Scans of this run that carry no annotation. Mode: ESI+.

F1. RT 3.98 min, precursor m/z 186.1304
mz | Intensity
--- | ---
101.0414 | 11
127.0940 | 30
137.9950 | 2
145.1037 | 84
146.1093 | 21
146.1308 | 12
163.1151 | 59
164.1050 | 6
165.1096 | 3
181.1248 | 18
186.1309 | 100

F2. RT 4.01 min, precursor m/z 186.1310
mz | Intensity
--- | ---
99.0665 | 20
101.0418 | 10
114.0912 | 6
118.9843 | 7
121.0665 | 11
127.0915 | 7
143.0869 | 12
145.1044 | 100
146.1042 | 8
163.1164 | 66
186.1319 | 92

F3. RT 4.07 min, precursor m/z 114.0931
mz | Intensity
--- | ---
113.0707 | 18
113.0966 | 14
113.1058 | 15
113.9648 | 12
114.0922 | 100

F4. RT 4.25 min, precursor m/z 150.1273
mz | Intensity
--- | ---
90.9354 | 10
91.0560 | 11
133.0878 | 8
150.1304 | 100

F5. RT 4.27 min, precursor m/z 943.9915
mz | Intensity
--- | ---
181.1187 | 36
183.1520 | 47
215.1422 | 45
255.1553 | 42
301.1260 | 33
306.1533 | 27
315.1538 | 28
348.2151 | 30
387.1767 | 45
492.2421 | 35
501.7598 | 59
526.9031 | 33
538.2990 | 28
564.6542 | 29
567.8192 | 37
616.3393 | 37
643.7712 | 41
660.2959 | 23
663.3481 | 37
668.7031 | 32
713.7504 | 39
737.7907 | 26
817.0820 | 28
833.1859 | 46
903.1339 | 33
937.7633 | 57
939.9781 | 23
943.9795 | 100

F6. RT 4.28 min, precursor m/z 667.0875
mz | Intensity
--- | ---
118.9757 | 12
228.1243 | 15
285.9497 | 14
287.9484 | 9
290.9291 | 9
303.0746 | 5
325.2401 | 12
333.9543 | 11
333.9965 | 13
339.7572 | 3
374.9601 | 12
393.3012 | 4
396.0386 | 8
413.9571 | 11
477.9987 | 20
478.0398 | 9
495.9983 | 9
528.7937 | 8
558.0065 | 11
622.0264 | 100
623.0273 | 24
623.1182 | 4
624.0322 | 7
627.9242 | 7
648.0244 | 9
664.8790 | 7

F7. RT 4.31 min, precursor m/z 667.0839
mz | Intensity
--- | ---
251.1201 | 12
253.0389 | 10
313.1989 | 14
351.0036 | 11
373.9580 | 9
415.9742 | 17
426.7769 | 12
433.1364 | 11
441.9496 | 5
472.8829 | 4
540.0102 | 7
558.0502 | 9
574.0217 | 9
587.8890 | 10
592.8540 | 6
602.6548 | 4
604.8182 | 4
622.0311 | 100
622.5421 | 3
623.0368 | 10
623.0729 | 16
629.8974 | 11

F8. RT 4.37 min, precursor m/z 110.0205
mz | Intensity
--- | ---
77.9997 | 31
89.0084 | 52
90.0074 | 45
99.0113 | 15
110.0224 | 100

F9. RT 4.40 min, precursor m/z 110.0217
mz | Intensity
--- | ---
88.5112 | 25
90.0064 | 27
98.4855 | 8
98.5111 | 100
99.8461 | 4
110.0207 | 23

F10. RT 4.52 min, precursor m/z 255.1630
mz | Intensity
--- | ---
109.0976 | 25
139.0764 | 22
167.1443 | 31
170.9995 | 23
195.1403 | 100
196.1439 | 20
215.0398 | 15
215.1966 | 19

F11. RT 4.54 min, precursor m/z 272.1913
mz | Intensity
--- | ---
123.1213 | 23
193.1685 | 25
195.1362 | 56
255.1572 | 100
256.1648 | 44

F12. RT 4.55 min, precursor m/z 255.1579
mz | Intensity
--- | ---
98.9878 | 44
108.9202 | 10
125.0923 | 33
133.0948 | 39
139.0797 | 35
149.1291 | 7
168.1385 | 6
195.1522 | 33
202.8568 | 25
214.9654 | 47
237.1671 | 29
255.1608 | 100

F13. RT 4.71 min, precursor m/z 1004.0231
mz | Intensity
--- | ---
228.1192 | 45
247.1994 | 5
301.1245 | 15
389.9111 | 7
392.1879 | 12
393.0627 | 7
393.4470 | 8
394.6672 | 10
574.0037 | 16
578.0408 | 17
655.8475 | 22
666.8160 | 12
700.9767 | 14
706.3529 | 27
730.5374 | 8
743.4523 | 17
766.7164 | 7
863.4163 | 11
865.2126 | 15
875.0282 | 13
912.8929 | 18
922.2549 | 14
927.6327 | 19
943.9894 | 100
944.9980 | 35
945.9976 | 15
980.5625 | 11
1000.9898 | 6

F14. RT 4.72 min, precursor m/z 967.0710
mz | Intensity
--- | ---
188.1051 | 8
196.1080 | 9
228.1200 | 8
229.1202 | 6
237.1474 | 10
238.0813 | 8
276.8180 | 4
342.9230 | 4
453.9541 | 5
459.0258 | 5
523.9522 | 5
663.5691 | 10
677.9108 | 4
748.0795 | 7
753.8987 | 6
789.9924 | 9
790.9224 | 5
790.9697 | 4
792.0079 | 5
875.0099 | 6
896.0079 | 6
921.9366 | 5
922.0209 | 100
922.2262 | 5
922.2719 | 8
923.0022 | 24
924.0107 | 5
949.8269 | 12

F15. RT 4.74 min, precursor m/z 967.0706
mz | Intensity
--- | ---
136.0764 | 6
377.1379 | 6
386.8254 | 4
441.9940 | 9
541.9817 | 5
644.2866 | 4
660.6412 | 6
677.9601 | 6
683.7054 | 4
724.0023 | 4
762.7090 | 5
769.7339 | 5
789.9844 | 15
791.0228 | 5
849.9171 | 4
863.9467 | 5
881.4557 | 6
907.8212 | 7
922.0146 | 100
922.1940 | 6
923.0239 | 16
923.0908 | 10
924.0294 | 4
927.3599 | 4
935.0225 | 13
952.7379 | 6
957.4083 | 4
962.2574 | 5

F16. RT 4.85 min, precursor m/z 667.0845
mz | Intensity
--- | ---
188.1201 | 17
221.1165 | 18
227.9119 | 16
250.1071 | 4
262.8953 | 19
289.9405 | 17
307.9505 | 14
393.9752 | 9
450.9661 | 7
495.9951 | 17
513.7949 | 18
539.9877 | 15
550.0045 | 12
565.0507 | 15
580.9182 | 6
586.9006 | 12
589.6530 | 14
622.0344 | 100
623.0444 | 9
625.6001 | 5

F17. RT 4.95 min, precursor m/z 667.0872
mz | Intensity
--- | ---
228.1308 | 13
271.9729 | 17
290.9275 | 7
340.0079 | 14
344.0233 | 10
346.2646 | 13
409.3858 | 12
428.8438 | 12
469.2050 | 15
476.1351 | 11
482.9545 | 10
485.8875 | 14
494.0349 | 10
507.7990 | 5
540.4825 | 3
577.0129 | 18
610.0407 | 7
622.0247 | 100
623.0391 | 24
625.6334 | 7
665.4749 | 8

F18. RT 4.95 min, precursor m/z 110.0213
mz | Intensity
--- | ---
89.5075 | 91
98.5138 | 6
99.6239 | 7
110.0205 | 100

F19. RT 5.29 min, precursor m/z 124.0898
mz | Intensity
--- | ---
97.0869 | 94
115.9627 | 100

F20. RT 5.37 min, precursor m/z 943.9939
mz | Intensity
--- | ---
228.1235 | 12
254.1140 | 11
290.9637 | 11
306.7686 | 12
366.7256 | 22
376.9145 | 21
410.9047 | 19
465.1983 | 16
508.6119 | 9
526.8506 | 13
557.3499 | 13
560.2349 | 14
571.8568 | 17
589.0460 | 19
613.0116 | 12
730.2801 | 26
736.6856 | 16
758.4184 | 12
772.6145 | 11
780.8928 | 16
806.0679 | 10
840.9252 | 13
842.7743 | 13
851.9913 | 13
924.4168 | 9
927.1346 | 11
941.0081 | 13
943.9852 | 100

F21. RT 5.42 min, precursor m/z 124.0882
mz | Intensity
--- | ---
115.9635 | 31
124.0860 | 100

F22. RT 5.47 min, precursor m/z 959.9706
mz | Intensity
--- | ---
166.9692 | 7
228.1143 | 28
269.9873 | 23
297.8415 | 7
372.8024 | 38
413.9020 | 19
452.1284 | 15
496.9395 | 21
505.8880 | 32
539.9026 | 26
546.9700 | 17
554.9877 | 19
563.0719 | 36
707.0071 | 13
737.0436 | 12
784.5697 | 28
797.9115 | 28
834.4922 | 21
899.1271 | 24
901.7164 | 9
901.9608 | 21
957.9214 | 9
958.0020 | 12
958.0897 | 4
959.9663 | 100

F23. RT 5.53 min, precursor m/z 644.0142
mz | Intensity
--- | ---
160.9040 | 22
189.9470 | 17
264.9095 | 5
331.0089 | 18
378.0592 | 11
407.8621 | 19
453.0540 | 22
471.9939 | 15
480.7083 | 20
504.9858 | 19
642.0015 | 15
644.0105 | 100

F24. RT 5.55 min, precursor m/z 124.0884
mz | Intensity
--- | ---
81.5235 | 44
124.0849 | 100

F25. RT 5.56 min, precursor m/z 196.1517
mz | Intensity
--- | ---
89.0444 | 7
127.0932 | 11
155.1289 | 19
172.8126 | 6
173.1332 | 11
174.1382 | 32
196.1494 | 100

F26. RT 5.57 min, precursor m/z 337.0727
mz | Intensity
--- | ---
259.2497 | 19
282.0648 | 10
289.1456 | 13
292.8485 | 19
294.2022 | 8
294.8616 | 14
313.9026 | 21
314.7684 | 6
337.0721 | 100

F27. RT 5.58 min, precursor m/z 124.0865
mz | Intensity
--- | ---
124.0880 | 100

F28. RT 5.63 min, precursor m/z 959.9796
mz | Intensity
--- | ---
154.0847 | 33
245.1948 | 51
339.1481 | 40
357.9704 | 28
367.9428 | 30
372.7077 | 19
409.1252 | 28
493.0224 | 31
519.7910 | 25
586.9910 | 32
593.3099 | 24
626.8828 | 23
660.5052 | 21
787.3466 | 41
796.5737 | 27
802.8297 | 31
817.7324 | 43
823.9075 | 25
824.5764 | 24
829.7527 | 20
902.8315 | 19
904.7256 | 37
920.0009 | 34
922.1578 | 24
948.2385 | 52
956.1506 | 76
958.0444 | 30
959.9733 | 100

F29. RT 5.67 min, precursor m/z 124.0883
mz | Intensity
--- | ---
124.0887 | 100

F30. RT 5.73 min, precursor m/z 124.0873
mz | Intensity
--- | ---
101.5217 | 25
124.0873 | 100

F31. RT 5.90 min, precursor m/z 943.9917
mz | Intensity
--- | ---
209.0892 | 24
235.0182 | 25
314.7518 | 19
323.1298 | 11
389.3430 | 23
515.9119 | 22
526.6184 | 13
565.2286 | 15
649.7836 | 17
658.2947 | 37
658.7347 | 7
699.9899 | 21
735.2928 | 24
797.2802 | 7
797.7044 | 8
798.7997 | 23
808.9288 | 10
863.8235 | 12
898.9327 | 11
902.7293 | 5
907.8174 | 20
925.7795 | 12
934.2835 | 12
943.9891 | 100

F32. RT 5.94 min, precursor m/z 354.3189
mz | Intensity
--- | ---
156.1340 | 20
164.9840 | 36
196.9018 | 16
229.1277 | 21
253.2885 | 19
298.0861 | 28
301.1673 | 16
313.2773 | 9
314.3036 | 17
321.8791 | 16
331.3014 | 100
333.0741 | 6

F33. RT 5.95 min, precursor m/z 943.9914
mz | Intensity
--- | ---
129.8565 | 4
256.1239 | 19
293.1807 | 12
400.6610 | 9
424.6807 | 14
426.8448 | 12
506.0219 | 11
519.8118 | 8
525.6329 | 7
562.5886 | 13
568.8242 | 10
568.9374 | 2
594.9530 | 19
597.8266 | 10
645.9873 | 6
702.3443 | 9
716.8370 | 11
806.6583 | 21
826.5015 | 10
831.6256 | 9
880.9217 | 11
893.6633 | 5
902.4424 | 4
903.1495 | 5
903.4769 | 5
907.0259 | 15
943.9935 | 100

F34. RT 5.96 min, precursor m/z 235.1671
mz | Intensity
--- | ---
137.0620 | 24
178.8155 | 5
179.1017 | 28
192.8481 | 20
235.1660 | 100

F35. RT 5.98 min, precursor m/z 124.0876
mz | Intensity
--- | ---
122.9637 | 18
123.0906 | 81
124.0368 | 20
124.0879 | 100

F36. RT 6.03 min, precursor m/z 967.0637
mz | Intensity
--- | ---
187.1136 | 12
288.9904 | 17
308.7731 | 9
364.7769 | 13
366.7216 | 22
390.0689 | 16
395.9637 | 13
436.8389 | 11
465.9001 | 11
494.6556 | 17
505.9184 | 13
555.7315 | 21
562.5991 | 19
621.0627 | 7
661.7556 | 11
719.9113 | 9
750.6403 | 14
780.6234 | 17
789.9837 | 10
790.9963 | 13
878.0631 | 10
905.0032 | 11
921.9407 | 12
921.9990 | 100
923.0164 | 45
924.0012 | 13
936.7366 | 25
964.8321 | 22

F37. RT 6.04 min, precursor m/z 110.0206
mz | Intensity
--- | ---
83.0028 | 33
96.0101 | 30
110.0215 | 100

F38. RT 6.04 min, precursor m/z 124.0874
mz | Intensity
--- | ---
84.9620 | 10
99.9488 | 15
113.9651 | 46
124.0902 | 100

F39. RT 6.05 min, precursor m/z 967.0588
mz | Intensity
--- | ---
140.0676 | 11
226.0956 | 7
228.1309 | 7
293.9349 | 10
310.7455 | 10
339.9360 | 12
359.0139 | 10
477.8464 | 7
527.8519 | 9
565.7672 | 6
565.9722 | 13
633.0377 | 10
645.0920 | 7
677.9937 | 10
714.8797 | 6
750.6069 | 11
790.0049 | 5
791.9985 | 7
797.4285 | 5
815.0571 | 10
826.4497 | 6
829.6512 | 7
880.8154 | 5
922.0207 | 100
922.1913 | 7
923.0287 | 19
923.3964 | 7
927.7237 | 9

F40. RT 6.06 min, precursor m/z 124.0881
mz | Intensity
--- | ---
83.0585 | 17
113.9631 | 4
119.9712 | 4
124.0878 | 100

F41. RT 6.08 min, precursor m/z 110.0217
mz | Intensity
--- | ---
77.9995 | 97
82.9956 | 95
98.0168 | 82
99.0169 | 100
110.0184 | 66

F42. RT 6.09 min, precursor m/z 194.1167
mz | Intensity
--- | ---
97.9939 | 24
134.0170 | 16
138.0662 | 19
138.9545 | 13
141.9572 | 17
151.0870 | 16
177.7944 | 4
194.1179 | 100

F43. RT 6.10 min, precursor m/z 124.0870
mz | Intensity
--- | ---
97.9563 | 6
124.0882 | 100

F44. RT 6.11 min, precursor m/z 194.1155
mz | Intensity
--- | ---
135.0501 | 30
151.9457 | 26
167.0687 | 19
194.1154 | 100

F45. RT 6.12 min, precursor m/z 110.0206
mz | Intensity
--- | ---
77.9990 | 5
86.9968 | 33
87.0072 | 36
89.9706 | 8
90.0089 | 62
110.0198 | 100

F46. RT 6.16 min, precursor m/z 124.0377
mz | Intensity
--- | ---
113.9657 | 100
114.9686 | 83

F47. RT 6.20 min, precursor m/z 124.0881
mz | Intensity
--- | ---
99.9512 | 23
113.9649 | 26
124.0863 | 100

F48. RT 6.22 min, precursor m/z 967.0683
mz | Intensity
--- | ---
123.0066 | 11
228.1168 | 14
297.9528 | 4
299.9229 | 15
305.1427 | 19
494.9833 | 16
543.9545 | 16
545.9553 | 11
566.9576 | 9
611.8982 | 5
657.9474 | 13
677.9666 | 12
758.5269 | 5
789.9779 | 13
791.0032 | 9
830.8488 | 7
835.0819 | 11
839.5834 | 7
858.2421 | 11
874.5242 | 6
893.9352 | 11
922.0095 | 100
922.9385 | 8
923.0061 | 18
923.0554 | 20
923.1146 | 12
930.0790 | 14

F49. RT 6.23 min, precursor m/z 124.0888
mz | Intensity
--- | ---
82.0227 | 16
115.9610 | 11
116.9763 | 14
124.0882 | 100

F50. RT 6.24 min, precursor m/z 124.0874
mz | Intensity
--- | ---
98.5423 | 4
124.0883 | 100

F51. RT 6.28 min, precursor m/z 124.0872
mz | Intensity
--- | ---
90.9419 | 18
91.0273 | 33
96.9519 | 17
114.9650 | 15
124.0895 | 100

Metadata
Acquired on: maXis
Study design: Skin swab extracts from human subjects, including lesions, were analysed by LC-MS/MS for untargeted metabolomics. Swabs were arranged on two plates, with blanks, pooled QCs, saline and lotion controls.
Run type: blank
Study: skin swabs
